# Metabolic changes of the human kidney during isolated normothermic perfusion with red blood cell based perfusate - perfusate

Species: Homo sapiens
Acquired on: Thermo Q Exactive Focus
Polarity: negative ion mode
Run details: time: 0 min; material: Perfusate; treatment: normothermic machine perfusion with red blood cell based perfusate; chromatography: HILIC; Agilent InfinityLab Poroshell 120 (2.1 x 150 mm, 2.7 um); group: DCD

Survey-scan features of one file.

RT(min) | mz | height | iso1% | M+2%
12.56 | 451.888 | 1.2e5 | - | -
12.56 | 76.970 | 9.1e4 | - | -
12.56 | 137.036 | 8.1e4 | - | -
12.56 | 315.253 | 4.1e4 | - | -
12.56 | 568.914 | 1.8e5 | - | -
12.56 | 173.957 | 9.8e4 | - | -
12.56 | 196.864 | 9.4e4 | - | -
12.56 | 201.412 | 7.6e4 | - | -
12.56 | 396.971 | 7.2e4 | - | -
12.56 | 766.856 | 6.9e4 | - | -
12.56 | 337.236 | 5.2e4 | - | -
12.56 | 272.958 | 4.9e4 | - | -
12.57 | 551.031 | 2.8e5 | - | -
12.57 | 509.021 | 2.7e5 | - | -
12.57 | 160.935 | 1.4e5 | - | -
12.57 | 373.010 | 1.4e5 | - | -
12.57 | 163.087 | 1.2e5 | - | -
12.57 | 710.935 | 1.0e5 | - | -
12.57 | 139.804 | 9.9e4 | - | -
12.57 | 142.245 | 9.2e4 | - | -
12.57 | 169.011 | 8.9e4 | - | -
12.57 | 410.887 | 7.9e4 | - | -
12.57 | 706.835 | 5.7e4 | - | -
12.57 | 511.108 | 5.6e4 | - | -
12.57 | 658.974 | 5.5e4 | - | -
12.57 | 466.909 | 5.0e4 | - | -
12.57 | 229.001 | 4.4e4 | - | -
12.57 | 438.848 | 2.9e5 | - | -
12.57 | 574.993 | 2.9e5 | - | -
12.57 | 602.854 | 2.6e5 | - | -
12.57 | 406.887 | 1.9e5 | - | -
12.57 | 248.996 | 1.8e5 | - | -
12.57 | 411.990 | 1.7e5 | 39 | -
12.57 | 512.853 | 1.5e5 | - | -
12.57 | 656.994 | 1.3e5 | - | -
12.57 | 553.010 | 1.1e5 | - | -
12.57 | 614.089 | 1.0e5 | - | -
12.57 | 115.076 | 8.4e4 | - | -
12.57 | 349.098 | 7.7e4 | - | -
12.57 | 738.996 | 6.1e4 | - | -
12.57 | 193.911 | 5.4e4 | - | -
12.58 | 151.026 | 3.0e5 | - | -
12.58 | 450.979 | 2.9e5 | - | -
12.58 | 486.911 | 2.5e5 | - | -
12.58 | 260.975 | 1.6e5 | - | -
12.58 | 606.953 | 1.6e5 | - | -
12.58 | 684.855 | 1.5e5 | - | -
12.58 | 282.957 | 1.2e5 | - | -
12.58 | 670.009 | 1.0e5 | - | -
12.58 | 633.034 | 9.4e4 | - | -
12.58 | 171.027 | 8.9e4 | - | -
12.58 | 428.932 | 8.7e4 | - | -
12.58 | 718.793 | 8.1e4 | - | -
12.58 | 96.977 | 7.0e4 | - | -
12.58 | 455.013 | 6.7e4 | - | -
12.58 | 254.897 | 5.6e4 | - | -
12.58 | 279.066 | 5.2e4 | - | -
12.58 | 576.971 | 4.9e4 | - | -
12.58 | 82.003 | 1.8e5 | - | -
12.58 | 96.976 | 1.5e5 | - | -
12.58 | 168.050 | 8.5e4 | - | -
12.58 | 124.040 | 6.8e4 | - | -
12.58 | 434.920 | 6.1e4 | - | -
12.58 | 354.924 | 5.6e4 | - | -
12.58 | 287.397 | 5.1e4 | - | -
12.58 | 88.012 | 4.6e4 | - | -
12.59 | 307.027 | 2.7e5 | - | -
12.59 | 628.934 | 2.6e5 | - | -
12.59 | 143.991 | 2.0e5 | - | -
12.59 | 80.012 | 1.9e5 | - | -
12.59 | 154.947 | 1.8e5 | - | -
12.59 | 232.979 | 1.4e5 | - | -
12.59 | 159.077 | 1.2e5 | - | -
12.59 | 250.145 | 5.4e4 | - | -
12.59 | 396.910 | 5.2e4 | - | -
12.59 | 311.086 | 4.8e4 | - | -
12.59 | 681.966 | 4.1e4 | - | -
12.59 | 195.905 | 2.3e5 | - | -
12.59 | 232.965 | 1.4e5 | - | -
12.59 | 101.024 | 1.2e5 | - | -
12.59 | 440.897 | 8.0e4 | - | -
12.59 | 451.984 | 4.5e4 | - | -
12.60 | 352.945 | 3.1e5 | - | -
12.60 | 510.106 | 2.4e5 | - | -
12.60 | 330.999 | 1.4e5 | - | -
12.60 | 465.933 | 1.3e5 | - | -
12.60 | 471.008 | 7.8e4 | - | -
12.60 | 393.918 | 6.3e4 | - | -
12.60 | 241.217 | 6.1e4 | - | -
12.60 | 272.883 | 5.2e4 | - | -
12.60 | 136.991 | 4.6e4 | - | -
12.60 | 488.890 | 1.4e5 | - | -
12.60 | 570.893 | 1.2e5 | - | -
12.60 | 145.970 | 9.4e4 | - | -
12.60 | 494.969 | 8.6e4 | - | -
12.60 | 162.978 | 7.7e4 | - | -
12.60 | 342.895 | 7.6e4 | - | -
12.60 | 499.872 | 6.5e4 | - | -
12.60 | 232.915 | 5.9e4 | - | -
12.60 | 90.028 | 5.7e4 | - | -
12.60 | 278.817 | 5.6e4 | - | -
12.61 | 532.087 | 3.1e5 | 23 | -
12.61 | 166.993 | 2.9e5 | - | -
12.61 | 247.984 | 2.6e5 | - | -
12.61 | 384.905 | 2.5e5 | - | -
12.61 | 114.934 | 1.7e5 | - | -
12.61 | 330.989 | 1.2e5 | - | -
12.61 | 330.963 | 9.8e4 | - | -
12.61 | 130.087 | 9.4e4 | - | -
12.61 | 472.066 | 7.5e4 | - | -
12.61 | 592.108 | 4.6e4 | - | -
12.61 | 419.927 | 4.6e4 | - | -
12.61 | 256.905 | 3.4e4 | - | -
12.61 | 147.066 | 1.2e5 | - | -
12.61 | 452.080 | 7.0e4 | - | -
12.61 | 450.913 | 6.4e4 | - | -
12.61 | 466.934 | 6.1e4 | - | -
12.61 | 444.901 | 4.7e4 | - | -
12.62 | 362.923 | 2.3e5 | - | -
12.62 | 329.987 | 1.6e5 | - | -
12.62 | 159.939 | 1.2e5 | - | -
12.62 | 197.012 | 1.1e5 | - | -
12.62 | 223.109 | 8.8e4 | - | -
12.62 | 314.968 | 8.3e4 | - | -
12.62 | 542.832 | 8.2e4 | - | -
12.62 | 598.953 | 7.6e4 | - | -
12.62 | 201.412 | 7.2e4 | - | -
12.62 | 614.984 | 6.2e4 | - | -
12.62 | 436.927 | 5.0e4 | - | -
12.62 | 552.034 | 4.8e4 | - | -
12.62 | 272.063 | 3.8e4 | - | -
12.62 | 434.948 | 2.0e5 | - | -
12.62 | 412.966 | 1.2e5 | - | -
12.62 | 362.897 | 7.6e4 | - | -
12.62 | 364.960 | 6.8e4 | - | -
12.62 | 392.937 | 5.3e4 | - | -
12.62 | 452.064 | 5.2e4 | - | -
12.62 | 245.015 | 5.1e4 | - | -
12.62 | 420.882 | 4.9e4 | - | -
12.62 | 575.995 | 4.7e4 | - | -
12.62 | 474.941 | 4.3e4 | - | -
12.63 | 443.951 | 2.1e5 | 42 | -
12.63 | 183.013 | 1.7e5 | - | -
12.63 | 310.934 | 1.1e5 | - | -
12.63 | 423.927 | 9.3e4 | - | -
12.63 | 336.890 | 6.2e4 | - | -
12.63 | 281.248 | 4.9e4 | - | -
12.63 | 526.903 | 4.8e4 | - | -
12.63 | 532.982 | 1.5e5 | - | -
12.63 | 141.052 | 1.4e5 | - | -
12.63 | 128.004 | 1.4e5 | - | -
12.63 | 286.907 | 1.2e5 | - | -
12.63 | 516.951 | 1.0e5 | - | -
12.63 | 248.960 | 9.8e4 | - | -
12.63 | 143.999 | 8.8e4 | - | -
12.63 | 658.774 | 8.2e4 | - | -
12.63 | 157.005 | 7.5e4 | - | -
12.63 | 222.930 | 7.3e4 | - | -
12.63 | 652.895 | 7.1e4 | - | -
12.63 | 244.962 | 5.6e4 | - | -
12.63 | 244.980 | 4.6e4 | - | -
12.63 | 460.902 | 4.4e4 | - | -
12.63 | 253.217 | 4.1e4 | - | -
12.64 | 105.019 | 1.5e5 | - | -
12.64 | 151.051 | 1.2e5 | - | -
12.64 | 462.880 | 7.1e4 | - | -
12.64 | 369.980 | 5.9e4 | - | -
12.64 | 317.976 | 4.7e4 | - | -
12.64 | 298.905 | 4.7e4 | - | -
12.64 | 206.975 | 3.9e4 | - | -
12.64 | 98.980 | 3.2e4 | - | -
12.65 | 127.996 | 7.0e4 | - | -
12.65 | 129.092 | 6.7e4 | - | -
12.65 | 134.973 | 7.5e4 | - | -
12.65 | 74.033 | 5.8e4 | - | -
12.65 | 116.035 | 5.4e4 | - | -
12.65 | 232.915 | 4.7e4 | - | -
12.66 | 392.937 | 5.6e4 | - | -
12.66 | 88.040 | 3.8e4 | - | -
12.66 | 229.002 | 3.7e4 | - | -
12.66 | 97.026 | 6.3e4 | - | -
12.67 | 140.981 | 1.5e5 | - | -
12.67 | 164.978 | 1.2e5 | - | -
12.67 | 410.887 | 5.4e4 | - | -
12.67 | 82.003 | 1.4e5 | - | -
12.67 | 84.991 | 1.1e5 | - | -
12.67 | 101.061 | 6.7e4 | - | -
12.67 | 119.070 | 5.5e4 | - | -
12.68 | 141.053 | 1.2e5 | - | -
12.68 | 287.977 | 6.3e4 | - | -
12.68 | 280.968 | 5.6e4 | - | -
12.68 | 96.977 | 6.8e4 | - | -
12.68 | 298.905 | 5.2e4 | - | -
12.68 | 113.993 | 3.5e4 | - | -
12.69 | 427.857 | 1.3e5 | - | -
12.69 | 196.866 | 8.2e4 | - | -
12.69 | 137.996 | 6.5e4 | - | -
12.69 | 118.969 | 4.2e4 | - | -
12.69 | 462.880 | 3.8e4 | - | -
12.69 | 423.928 | 6.9e4 | - | -
